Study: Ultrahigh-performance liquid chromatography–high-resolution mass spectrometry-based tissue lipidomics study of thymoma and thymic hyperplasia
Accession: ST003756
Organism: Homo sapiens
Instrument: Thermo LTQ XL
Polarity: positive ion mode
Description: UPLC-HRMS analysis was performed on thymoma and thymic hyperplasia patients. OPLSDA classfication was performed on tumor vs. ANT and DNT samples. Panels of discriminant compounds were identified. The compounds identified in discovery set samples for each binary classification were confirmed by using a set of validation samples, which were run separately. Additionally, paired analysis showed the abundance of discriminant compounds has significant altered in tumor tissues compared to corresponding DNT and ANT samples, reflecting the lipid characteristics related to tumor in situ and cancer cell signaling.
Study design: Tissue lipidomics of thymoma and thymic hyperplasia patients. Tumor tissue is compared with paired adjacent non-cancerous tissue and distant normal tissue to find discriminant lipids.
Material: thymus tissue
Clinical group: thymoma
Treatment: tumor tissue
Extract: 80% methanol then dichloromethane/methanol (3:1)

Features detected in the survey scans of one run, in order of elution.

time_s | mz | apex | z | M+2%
75 | 550.385 | 2.4e4 | - | -
75 | 409.161 | 1.7e4 | - | -
75 | 396.455 | 1.6e4 | - | -
75 | 459.357 | 1.1e4 | - | -
75 | 815.565 | 9.7e3 | - | -
75 | 358.200 | 8.5e3 | - | -
75 | 666.469 | 7.9e3 | - | -
76 | 674.437 | 1.0e5 | 1 | -
76 | 694.463 | 7.9e4 | 1 | 6
76 | 437.192 | 3.9e4 | 1 | -
76 | 318.240 | 3.6e4 | 1 | 103
76 | 411.356 | 2.6e4 | - | -
76 | 453.165 | 2.1e4 | 1 | -
76 | 128.070 | 1.6e4 | - | -
76 | 413.322 | 1.5e4 | - | -
76 | 274.268 | 1.4e4 | - | -
76 | 346.331 | 1.1e4 | - | -
76 | 623.528 | 8.5e3 | - | -
76 | 682.464 | 7.9e3 | - | -
76 | 276.281 | 7.9e3 | - | -
77 | 560.429 | 1.6e4 | - | -
77 | 866.530 | 7.9e3 | - | -
78 | 534.353 | 3.3e4 | 1 | -
78 | 458.304 | 1.9e4 | - | -
78 | 693.479 | 1.7e4 | - | -
78 | 746.494 | 1.6e4 | 1 | -
78 | 425.134 | 1.1e4 | - | -
78 | 282.293 | 1.1e4 | - | -
78 | 450.356 | 9.1e3 | - | -
78 | 563.591 | 8.0e3 | - | -
79 | 828.536 | 8.5e4 | 1 | -
79 | 353.265 | 5.8e4 | - | -
79 | 408.307 | 2.7e4 | - | -
79 | 634.536 | 2.5e4 | - | -
79 | 244.190 | 2.3e4 | - | -
79 | 534.413 | 2.1e4 | - | -
79 | 196.813 | 1.9e4 | - | -
79 | 320.255 | 1.9e4 | - | -
79 | 802.520 | 1.9e4 | - | -
79 | 228.196 | 1.8e4 | - | -
